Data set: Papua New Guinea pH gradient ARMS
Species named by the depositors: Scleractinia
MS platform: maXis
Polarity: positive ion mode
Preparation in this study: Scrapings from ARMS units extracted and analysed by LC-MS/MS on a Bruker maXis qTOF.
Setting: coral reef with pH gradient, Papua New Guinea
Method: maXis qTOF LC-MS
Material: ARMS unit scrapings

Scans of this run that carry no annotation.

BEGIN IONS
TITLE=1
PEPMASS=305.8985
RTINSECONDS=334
119.0837 61
123.0448 70
127.0303 46
131.0793 51
162.9190 64
168.9355 91
186.9420 67
210.1080 100
218.8749 91
225.9474 67
245.1838 71
248.9030 53
249.1795 67
253.1154 59
261.9748 54
262.9324 50
271.0980 47
279.8810 59
284.8605 64
288.2632 59
301.9131 89
304.2518 53
END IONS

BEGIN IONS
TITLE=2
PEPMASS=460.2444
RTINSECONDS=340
91.0571 10
97.0794 11
107.0848 31
112.0476 9
117.0507 9
119.0856 100
120.0912 8
129.0522 10
135.0803 22
147.0742 12
149.0598 8
194.9312 7
202.8526 8
212.0330 10
241.0776 8
260.0899 8
274.0049 11
278.1151 9
348.1683 7
350.1989 9
371.1545 7
394.2310 8
END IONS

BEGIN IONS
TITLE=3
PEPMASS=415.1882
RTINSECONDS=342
91.0544 5
103.0533 6
105.0733 5
107.0849 6
115.0571 6
115.0870 4
117.0719 5
119.0359 6
119.0641 4
119.0860 100
120.0869 4
129.0536 8
133.0622 15
135.0803 22
147.0310 5
205.9002 5
207.1300 6
250.9322 4
260.0938 6
264.9466 4
351.1389 4
355.0581 5
END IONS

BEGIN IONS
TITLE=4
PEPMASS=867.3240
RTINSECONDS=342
453.1664 100
453.2725 4
454.1729 30
455.1697 14
628.0395 3
670.7153 3
END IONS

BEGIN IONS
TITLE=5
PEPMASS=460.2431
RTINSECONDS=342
91.0544 13
99.0464 16
107.9673 14
117.0725 14
119.0845 100
120.0862 13
135.0806 43
147.0621 28
153.0938 14
181.1241 15
188.9090 16
192.0760 17
197.0756 12
248.0776 15
268.1699 13
281.1509 14
284.8470 17
297.1049 17
307.0073 16
360.0103 15
377.1762 19
378.8555 13
END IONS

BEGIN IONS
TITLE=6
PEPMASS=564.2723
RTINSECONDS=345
91.0547 10
110.1039 9
146.9820 100
147.9929 9
170.0448 10
179.1294 8
198.1337 8
201.1227 10
201.1663 11
226.9585 9
240.0943 8
243.9706 10
351.1400 8
359.2592 22
360.2556 10
381.2383 19
382.2541 21
413.0766 10
417.8307 9
496.2304 13
505.2339 46
506.2338 21
END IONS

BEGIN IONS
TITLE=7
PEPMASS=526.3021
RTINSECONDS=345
107.0844 7
150.0634 9
168.0775 100
169.0839 19
170.0812 9
175.0772 10
184.0720 6
211.0963 7
221.1159 9
230.9231 10
241.0913 8
294.9350 6
309.8742 6
342.9097 10
348.8799 9
377.2933 7
437.1954 16
446.8639 8
457.1880 5
476.8503 8
508.3264 15
523.3597 6
END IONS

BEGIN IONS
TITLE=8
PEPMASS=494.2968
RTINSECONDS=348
104.1081 8
107.9674 8
111.1188 6
122.0336 6
124.9992 12
150.0679 7
151.0422 9
184.0723 100
185.0781 18
186.0832 7
236.9034 8
258.0917 7
265.2092 8
292.8837 6
300.9112 5
311.2569 6
319.3370 9
332.2212 6
347.2194 6
402.0630 8
433.2448 7
491.3116 7
END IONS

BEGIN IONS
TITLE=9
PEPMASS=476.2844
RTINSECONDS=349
104.1070 30
106.0548 9
121.0966 8
135.0021 11
145.9975 7
146.9803 17
168.0725 8
203.0971 11
254.9265 9
290.1583 12
292.9087 10
310.8900 8
337.9002 9
387.2335 8
404.4006 6
417.1910 7
417.2374 100
418.2424 26
419.2336 10
432.2220 6
446.2442 8
473.2789 7
END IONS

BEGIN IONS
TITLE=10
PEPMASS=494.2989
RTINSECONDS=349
104.1080 11
131.0884 11
140.1419 9
167.0652 11
171.0995 10
184.0730 100
226.9536 12
250.9448 12
267.9091 10
275.1598 11
289.1929 9
305.1792 12
313.2702 8
316.9691 11
348.0912 10
360.0442 11
385.1411 10
391.1636 10
414.0830 13
428.1808 10
432.2799 10
449.1624 12
END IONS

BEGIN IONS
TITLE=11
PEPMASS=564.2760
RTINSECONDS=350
104.1074 39
107.0797 6
120.0779 7
129.0545 7
145.0993 7
146.9779 23
223.1258 7
226.9531 13
253.1306 8
278.9721 7
365.1481 6
365.2393 7
430.8734 6
437.2212 9
455.5148 7
504.2041 7
504.2756 7
505.2301 100
506.2303 19
507.2477 7
515.2527 7
518.7914 6
END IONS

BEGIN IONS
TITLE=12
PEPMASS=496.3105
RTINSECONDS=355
104.1044 35
161.0298 20
183.9990 16
184.0740 100
185.0750 25
197.8283 12
213.0147 13
219.0697 14
240.9645 14
269.2634 15
276.0889 14
295.1706 14
309.1528 13
313.2745 14
338.8969 17
376.3156 15
377.2389 17
396.2507 16
396.8848 15
398.1824 14
441.2292 14
479.3304 13
END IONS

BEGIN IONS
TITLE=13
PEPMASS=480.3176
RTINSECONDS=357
97.1014 9
98.9853 8
104.0601 8
104.1077 100
105.1101 15
117.0082 9
125.0011 34
126.9991 8
184.0757 69
199.0394 8
214.0587 9
226.9541 9
241.1252 10
263.1621 9
300.1424 10
335.0937 9
363.2128 9
368.8058 10
401.2740 11
414.2542 8
477.2281 9
478.3287 9
END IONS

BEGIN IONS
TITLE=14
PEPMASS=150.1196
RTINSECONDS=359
105.0592 4
106.0636 4
107.0749 3
120.0812 21
122.0987 5
133.0869 5
134.0963 56
135.1044 100
136.1071 11
END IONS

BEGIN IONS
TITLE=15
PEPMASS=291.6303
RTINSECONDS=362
104.1067 26
112.9899 37
118.9164 26
119.0836 24
140.9842 25
143.0119 28
151.0763 24
158.0406 24
160.9234 30
162.9456 27
165.0545 24
168.0776 25
177.0572 23
180.9577 58
181.0247 48
184.0717 100
210.9669 24
227.0495 25
228.9878 32
229.0782 25
240.1010 89
244.9094 24
END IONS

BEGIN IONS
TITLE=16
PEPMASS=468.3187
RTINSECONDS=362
104.1064 100
105.1120 34
124.9193 22
125.0031 15
140.1466 12
179.9073 17
184.0729 47
185.0772 15
194.9369 12
207.0783 20
225.1104 13
235.1329 12
240.0163 15
244.8596 15
287.1152 11
291.8999 13
292.9958 11
311.1216 13
311.8873 11
314.8855 11
355.0954 16
409.2616 11
END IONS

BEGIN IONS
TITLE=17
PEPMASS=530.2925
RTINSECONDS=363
97.1030 8
104.1085 9
119.0880 7
137.0934 8
141.1309 8
146.9814 100
148.9874 7
150.0667 8
168.0804 18
168.9355 7
227.1966 8
251.2343 11
282.9927 11
316.7709 8
325.2737 61
326.2810 17
329.0873 9
337.2240 7
347.2483 14
425.7918 8
471.2499 54
472.2499 34
END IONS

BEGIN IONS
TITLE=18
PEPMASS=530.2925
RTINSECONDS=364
95.0822 13
124.0801 15
146.9830 82
148.9844 11
150.0689 20
155.1123 11
161.1079 11
168.0773 100
184.0743 11
198.9733 21
233.2267 16
242.1138 19
251.2388 11
293.0234 11
325.2720 41
380.8805 13
389.2729 14
471.2477 66
472.2511 16
511.3510 19
527.3956 16
528.3447 16
END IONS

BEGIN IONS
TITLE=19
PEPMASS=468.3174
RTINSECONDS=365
104.1077 100
105.1124 10
111.1230 7
113.1312 5
124.9974 8
141.0529 6
143.0834 6
154.0878 5
162.0768 7
163.1478 6
167.0654 11
184.0722 47
185.0751 5
186.0723 5
194.9375 8
195.1054 5
215.9288 5
255.1619 5
278.1790 5
285.9768 5
325.2715 5
450.3488 5
END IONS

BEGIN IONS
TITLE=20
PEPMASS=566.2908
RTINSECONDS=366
104.1076 34
129.0549 9
142.9408 7
146.9787 13
171.1154 7
203.1681 7
230.2458 7
294.1353 8
307.8591 8
309.1315 7
361.2680 9
383.2551 9
398.0589 7
449.1969 11
463.2218 11
506.1562 8
506.3174 7
507.2495 100
508.2510 26
509.2592 11
523.2270 16
551.3417 8
END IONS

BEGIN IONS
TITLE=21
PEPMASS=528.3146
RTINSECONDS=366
104.1078 22
125.0019 19
146.9831 33
150.0680 27
168.0777 100
184.0825 22
195.1056 18
198.9730 41
199.9787 20
211.0902 16
224.1176 20
236.9251 16
250.9357 17
264.9276 17
279.1559 23
309.1245 21
317.0759 17
324.8843 17
461.2173 19
472.2454 60
510.3400 22
511.3228 18
END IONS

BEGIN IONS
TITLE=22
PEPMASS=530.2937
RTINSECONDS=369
104.1060 59
126.1323 8
137.0586 8
146.9816 49
158.9953 8
168.0713 9
231.1219 9
259.1220 9
324.2096 8
325.2673 12
347.2487 8
359.2137 8
365.2628 8
406.8535 11
417.0973 8
441.1925 8
467.2625 9
471.2471 100
472.2522 22
475.2757 14
498.3100 10
528.3449 8
END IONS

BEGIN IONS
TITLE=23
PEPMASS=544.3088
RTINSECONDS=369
104.1088 39
112.0204 13
124.9994 24
150.9662 13
158.9677 12
175.1266 12
183.9607 13
184.0722 100
185.0853 21
201.0966 12
274.9187 12
281.1574 14
323.1569 16
406.8816 10
429.1696 14
441.2761 12
465.2556 11
480.2793 11
487.2698 12
488.2720 10
495.8430 13
499.8127 12
END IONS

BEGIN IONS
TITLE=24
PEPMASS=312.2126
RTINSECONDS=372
98.9856 100
99.0722 5
99.9456 5
104.9937 17
136.9235 9
137.0586 12
155.0601 11
167.1141 12
171.1230 16
172.9554 6
176.9301 10
183.0603 13
207.0468 9
209.0850 12
291.8864 12
293.2037 8
299.0117 5
310.1500 8
END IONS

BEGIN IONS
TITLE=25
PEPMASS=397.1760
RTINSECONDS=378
99.0487 85
139.0044 71
140.9682 63
174.9535 79
185.0941 100
194.9058 72
214.1258 46
219.0875 62
219.1140 59
226.9573 65
232.9264 65
243.9395 53
263.9441 63
296.3105 88
311.2841 71
315.1585 40
353.1379 63
356.8464 56
368.9207 44
382.3120 60
395.2216 69
395.2865 60
END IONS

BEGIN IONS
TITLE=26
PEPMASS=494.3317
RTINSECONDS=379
104.1075 92
105.1124 17
116.1061 21
124.9976 16
158.9632 24
170.0552 25
184.0717 100
209.0713 17
224.0613 18
258.9115 16
267.1580 19
267.2751 21
288.9232 17
302.1007 18
326.1487 18
326.2800 17
357.1547 20
358.1596 17
375.2626 21
412.1993 16
417.2720 17
491.3745 22
END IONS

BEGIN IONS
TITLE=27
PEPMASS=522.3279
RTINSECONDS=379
104.1048 22
116.0737 13
124.9976 9
140.1400 10
141.0084 8
184.0741 100
185.0726 12
226.9453 11
261.0036 8
261.1161 14
286.2098 14
316.8957 9
320.8439 10
326.2817 18
332.9153 11
362.1707 8
370.8307 8
417.2126 10
421.1324 9
425.3413 10
445.2708 11
503.3088 13
END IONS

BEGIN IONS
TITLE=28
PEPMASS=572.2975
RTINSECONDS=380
104.1071 36
126.0890 4
146.9827 3
184.0743 5
204.0623 4
268.0948 3
389.1744 4
423.2198 7
444.8747 3
445.2678 100
446.2693 25
447.2701 10
468.2604 4
476.7357 4
496.7387 3
504.3388 40
504.4611 3
505.3470 12
506.3652 6
END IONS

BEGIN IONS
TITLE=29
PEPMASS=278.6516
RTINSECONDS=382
104.1062 100
112.9911 84
124.9951 16
131.0001 24
136.9321 40
162.9453 62
180.9532 25
184.0741 87
192.9565 55
198.9686 28
208.0049 28
210.9692 63
222.0193 24
226.0089 17
228.9793 37
233.0749 24
236.9846 25
240.1246 17
244.0278 32
254.9918 54
260.7203 16
264.8141 16
END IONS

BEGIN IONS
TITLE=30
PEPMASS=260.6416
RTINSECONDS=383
104.1075 64
112.9909 46
118.9167 19
121.0180 19
131.0021 19
136.9304 64
139.0317 35
144.8292 22
154.9391 18
162.9480 47
163.9523 18
180.9560 41
184.0748 100
188.9368 19
191.9551 18
192.9549 31
198.9688 31
199.9755 18
210.9660 49
218.9754 17
228.9750 37
240.0293 26
END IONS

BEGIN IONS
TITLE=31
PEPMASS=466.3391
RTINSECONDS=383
134.0100 10
134.1022 8
146.9807 9
150.0662 46
168.0768 100
169.0815 17
170.0759 9
173.0632 9
175.0350 10
177.0894 8
206.9300 10
253.1033 8
296.2898 14
314.6569 9
316.9167 10
327.2889 24
328.2958 11
403.3138 9
448.3549 21
450.3657 8
460.1413 8
464.2873 8
END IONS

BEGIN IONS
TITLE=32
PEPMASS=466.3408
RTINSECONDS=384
97.0678 15
133.0988 10
150.0672 14
151.0649 10
166.0634 10
168.0790 100
177.0862 10
244.9686 10
247.2446 14
256.2977 10
279.1753 13
293.1967 10
321.2100 9
327.2868 27
328.3003 21
382.2328 9
384.0949 9
419.1890 10
448.3509 15
449.3393 12
463.2145 11
463.2530 9
END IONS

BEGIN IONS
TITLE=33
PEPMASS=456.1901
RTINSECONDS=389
104.1025 69
117.0703 61
120.0019 76
148.0051 69
149.0918 93
152.9584 66
175.1109 75
220.9407 70
233.0746 98
258.8883 67
272.9130 63
290.9182 88
297.0055 64
305.2175 100
317.2527 64
323.1357 78
343.1962 63
346.1039 70
366.2069 93
387.2297 72
409.2820 78
432.2014 96
END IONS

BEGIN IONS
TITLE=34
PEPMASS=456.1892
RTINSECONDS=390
70.9603 47
131.0837 100
158.0856 32
175.1397 45
189.1606 30
244.0536 33
269.2102 27
272.9193 48
322.2345 32
322.8528 47
341.1233 41
356.8638 43
377.0792 51
382.8789 54
391.1673 39
411.3173 39
412.8647 58
414.2083 31
415.1972 54
415.2823 47
416.2644 46
454.2004 43
END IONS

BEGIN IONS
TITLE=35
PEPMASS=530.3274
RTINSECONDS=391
104.1065 54
105.1101 8
140.0690 10
173.0707 12
192.9376 7
226.9567 11
276.9190 9
292.1212 8
307.1748 8
312.8936 7
347.2935 8
355.1744 8
370.8872 9
373.4403 8
395.1771 9
396.9872 8
438.1758 9
465.3548 9
469.2827 12
471.2860 100
472.2834 23
472.3530 9
END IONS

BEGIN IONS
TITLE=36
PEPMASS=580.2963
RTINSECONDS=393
104.1075 100
129.0999 18
169.9846 20
171.0631 15
176.9725 16
180.9484 23
217.1147 20
275.0443 18
286.0305 16
313.0695 15
336.8986 18
345.1160 26
378.6656 18
385.1724 18
419.2014 15
437.2096 15
469.1833 17
475.2448 39
482.7863 16
495.2805 17
499.2169 15
534.3236 18
END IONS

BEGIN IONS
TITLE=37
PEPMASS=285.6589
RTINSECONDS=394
104.1075 85
112.9899 89
131.0014 76
136.9311 78
139.0275 44
149.0238 41
154.9487 34
158.0358 45
162.9461 70
166.0636 43
180.9564 86
184.0771 74
192.9573 100
208.0026 34
210.9691 81
222.0130 65
236.9835 48
243.1330 41
244.0270 62
256.1546 40
268.1700 34
277.1780 40
END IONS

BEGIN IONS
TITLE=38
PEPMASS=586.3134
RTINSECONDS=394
104.1067 33
105.1121 7
106.1163 4
117.1027 5
125.9782 5
146.9887 5
158.9578 4
291.1866 4
365.1680 5
384.6806 5
412.8571 5
415.2545 5
437.2412 7
459.2829 100
460.2895 32
461.3260 5
476.2496 5
493.3649 5
518.3583 57
519.3593 10
520.3621 6
538.0106 4
END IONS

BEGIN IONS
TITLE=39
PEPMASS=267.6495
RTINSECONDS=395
98.9840 92
104.1094 66
112.9906 51
118.9181 22
124.9989 37
131.0014 26
137.0057 23
139.0247 29
152.0442 29
154.9438 38
156.0904 25
162.9449 38
179.0064 27
181.0893 31
184.0739 100
192.9552 85
210.9706 59
224.0310 23
228.9757 36
236.9830 56
240.2417 28
258.0423 35
END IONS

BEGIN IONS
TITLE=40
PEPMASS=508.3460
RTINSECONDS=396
98.0948 14
104.1073 100
105.1085 7
107.9632 7
116.1060 74
116.1291 7
117.1091 7
126.0073 7
184.0721 52
185.0773 14
186.0777 8
196.0750 14
204.0625 7
305.2698 7
331.1990 7
353.2996 7
373.2327 9
404.7932 7
459.2839 12
460.2852 10
478.3713 7
491.3699 12
END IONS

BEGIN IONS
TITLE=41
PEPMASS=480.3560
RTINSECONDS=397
104.1086 45
107.9694 14
112.9979 16
125.0017 14
145.9903 17
150.0683 27
168.0778 100
184.0744 27
195.0914 11
203.1820 13
220.9259 11
224.0934 11
239.1077 14
283.0629 12
321.1247 11
393.3434 11
421.2291 13
427.3412 11
437.2323 16
457.1993 12
461.2893 11
462.3707 23
END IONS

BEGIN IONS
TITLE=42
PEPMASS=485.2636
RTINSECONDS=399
104.1064 63
129.9854 29
158.9628 30
177.0838 31
216.9184 34
217.1149 23
222.1346 27
288.9240 35
292.9007 23
319.1272 33
321.1962 27
322.8747 29
330.9094 36
331.2570 32
341.3039 26
409.1573 41
409.8581 23
420.2001 27
442.3098 24
482.7927 42
483.2940 23
483.3592 100
END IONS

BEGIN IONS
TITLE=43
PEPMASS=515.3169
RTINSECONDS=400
104.1065 27
106.9521 6
173.0771 7
226.9530 6
249.1442 5
268.9487 6
285.9323 4
302.8676 4
341.2295 4
406.3352 5
412.1972 5
444.8445 5
449.7733 5
451.2137 5
457.2583 5
458.7955 5
459.2826 100
460.2866 17
469.1738 6
486.3118 6
515.3156 19
515.3212 11
END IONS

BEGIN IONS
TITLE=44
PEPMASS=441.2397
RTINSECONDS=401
107.9714 42
119.0858 42
132.9887 37
173.0772 100
175.1188 44
177.0890 34
182.1217 39
220.9318 38
226.9505 33
235.0872 43
288.1380 44
304.9115 35
320.6647 44
342.1093 44
367.1976 35
371.1538 37
374.1519 33
376.2413 40
379.8826 51
421.2331 50
423.3475 37
438.7631 37
END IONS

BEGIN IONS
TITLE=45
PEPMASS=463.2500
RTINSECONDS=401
180.0676 87
226.9595 49
246.9444 88
248.0527 63
249.1510 51
262.9270 100
263.1614 53
263.9400 69
377.2766 49
379.1615 84
393.1854 49
395.2877 72
412.2667 66
419.1805 68
420.1881 56
421.2045 49
437.1762 49
438.1422 65
447.3042 53
460.3253 75
460.4006 72
461.3142 81
END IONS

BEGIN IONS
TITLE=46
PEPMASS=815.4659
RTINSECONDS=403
107.9676 64
216.9278 45
226.9453 47
373.9915 81
376.2001 100
377.2237 49
395.2850 48
404.9144 47
499.3030 53
515.1425 48
524.8405 52
530.8577 47
544.8192 49
558.2374 60
575.3602 52
579.4490 60
585.8429 47
664.1721 60
682.8686 73
691.7592 61
705.1387 48
813.3923 47
END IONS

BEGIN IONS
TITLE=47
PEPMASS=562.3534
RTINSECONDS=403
104.1072 25
112.0546 8
120.9897 7
123.1202 10
192.9464 8
196.0773 7
213.1340 9
254.0384 7
310.0389 7
314.6571 8
339.8871 9
372.1695 7
388.8304 6
400.8080 8
433.9712 6
448.2491 8
451.1738 8
455.8528 7
503.3118 100
504.3094 26
519.3383 7
544.3036 8
END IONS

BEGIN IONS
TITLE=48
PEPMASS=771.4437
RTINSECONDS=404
155.0674 37
158.9592 36
219.1132 48
226.9462 100
242.9418 33
288.9187 29
294.8757 31
347.9127 30
349.1946 48
363.9250 43
371.2394 48
421.2941 45
430.9152 29
431.9197 35
450.2594 34
462.2683 37
466.8968 40
488.9933 28
545.8487 44
682.3927 30
684.3176 37
690.7518 29
END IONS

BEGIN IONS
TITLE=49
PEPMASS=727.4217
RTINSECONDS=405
90.9763 65
102.0695 68
226.9485 56
243.9382 70
304.9109 100
371.0701 65
372.9049 61
404.8600 65
404.9081 59
427.2332 61
441.0913 53
441.2167 62
446.8866 56
454.8098 59
456.1095 51
458.2200 56
522.8425 70
579.1967 73
644.0941 54
645.1855 58
684.1239 56
710.2073 53
END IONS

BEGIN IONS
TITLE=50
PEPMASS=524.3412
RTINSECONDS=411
98.1018 12
104.1063 100
105.1119 19
116.1095 12
152.0439 14
184.0725 79
185.0093 12
196.0625 12
214.9119 14
224.8535 13
267.1276 12
339.2914 12
340.1865 12
349.8456 12
420.3467 13
434.3673 12
447.2953 13
466.2474 14
473.3023 12
504.3833 12
509.8284 12
522.3888 36
END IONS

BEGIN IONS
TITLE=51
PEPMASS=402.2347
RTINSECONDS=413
136.1145 28
171.0059 24
197.9734 29
203.0686 22
204.9247 30
210.9251 22
233.0716 20
262.1165 21
289.0610 21
305.8750 20
308.8827 21
329.1449 27
339.2406 19
343.2773 22
345.2085 19
354.8931 26
357.0032 21
373.2018 29
382.3770 24
382.8831 27
400.2611 19
402.2289 100
END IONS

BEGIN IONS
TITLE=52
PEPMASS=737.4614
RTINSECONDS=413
104.1025 74
158.9728 55
164.9191 49
271.1372 52
283.2169 52
298.9017 73
311.9261 74
356.9130 49
369.1797 61
408.0549 59
436.8061 49
451.9802 61
469.2610 49
473.2917 72
483.2981 71
523.3491 59
528.8450 50
532.3689 100
533.3753 99
618.2328 50
639.3416 51
696.8016 76
END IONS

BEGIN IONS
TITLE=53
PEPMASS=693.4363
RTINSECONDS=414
174.9322 64
209.8458 65
211.0931 70
273.1732 55
289.9487 79
334.1251 71
336.9175 72
336.9431 100
347.1827 60
367.0839 67
380.9119 71
388.8926 92
418.8763 61
420.8950 56
431.2799 59
447.2377 71
482.8440 61
562.3821 62
623.4057 65
632.4221 60
676.8120 71
690.5234 64
END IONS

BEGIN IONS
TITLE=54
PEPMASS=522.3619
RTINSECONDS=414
98.1041 18
104.1063 100
115.0402 15
116.1101 27
143.0312 14
184.0735 30
194.9277 12
206.9327 12
230.9107 12
232.9322 18
235.0937 12
253.1094 13
304.8982 15
319.1951 13
375.9525 15
417.3625 15
447.2504 17
461.2944 15
464.4243 13
465.3211 19
482.2625 16
503.2368 13
END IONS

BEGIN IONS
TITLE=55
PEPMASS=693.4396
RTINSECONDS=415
200.9494 71
208.1044 62
220.9283 63
226.9499 66
236.9609 66
243.9382 78
284.9503 64
288.9181 66
358.1350 100
365.2126 79
376.9163 67
403.1839 67
419.8771 70
421.3179 73
437.2126 71
513.8620 84
526.1743 75
554.2633 71
560.3616 66
670.4042 79
691.4569 68
691.6819 63
END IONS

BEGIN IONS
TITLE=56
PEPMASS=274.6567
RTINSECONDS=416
99.9901 23
104.1077 100
124.9997 32
131.0027 34
136.9301 67
139.0318 48
154.9397 57
158.0439 30
162.9456 34
169.0359 23
180.9541 47
181.0219 24
183.0976 24
184.0732 76
192.9571 62
198.9692 34
207.9990 33
210.9655 51
216.9762 27
226.0067 56
228.9801 39
240.0308 31
END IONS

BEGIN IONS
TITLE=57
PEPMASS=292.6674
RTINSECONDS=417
104.1075 100
112.9898 60
124.9992 30
136.9292 16
149.0185 19
154.9409 29
156.0502 18
180.9570 27
184.0725 99
189.0453 17
192.9558 53
208.0055 29
210.9650 53
228.9813 29
234.0078 23
236.9808 37
241.1148 17
254.9916 39
258.0435 34
273.0012 18
275.1714 31
284.1861 21
END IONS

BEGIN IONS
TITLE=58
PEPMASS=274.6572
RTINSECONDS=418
99.9835 28
104.1060 100
105.1100 30
112.9913 63
125.0039 36
135.9263 58
136.9268 44
139.0274 31
140.9181 27
152.9411 32
158.0406 37
158.9703 27
161.1077 38
162.9468 59
178.0517 28
180.9591 50
192.9557 29
193.9422 26
222.0164 27
228.9719 46
254.9947 52
259.0420 29
END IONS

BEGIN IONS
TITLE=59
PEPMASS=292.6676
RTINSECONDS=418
104.1093 75
130.9995 44
136.9258 21
149.0310 20
158.9706 16
162.9527 27
167.0446 16
181.0222 22
184.0744 100
192.9561 42
198.9715 19
213.9417 19
228.9788 18
236.9829 40
247.1633 26
254.9921 22
256.1672 20
267.2092 19
273.1859 29
275.1796 38
284.1722 17
284.3030 19
END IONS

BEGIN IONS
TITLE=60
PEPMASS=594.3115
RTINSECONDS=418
104.1059 100
105.1087 23
200.1157 18
236.9859 14
240.0380 16
271.1830 15
295.0502 19
365.1412 16
368.0715 15
377.6632 17
381.3386 15
392.8693 15
418.8715 15
419.3400 15
463.2629 14
473.2874 27
489.2611 64
490.2648 14
497.2917 18
525.2766 18
535.2658 19
550.3219 22
END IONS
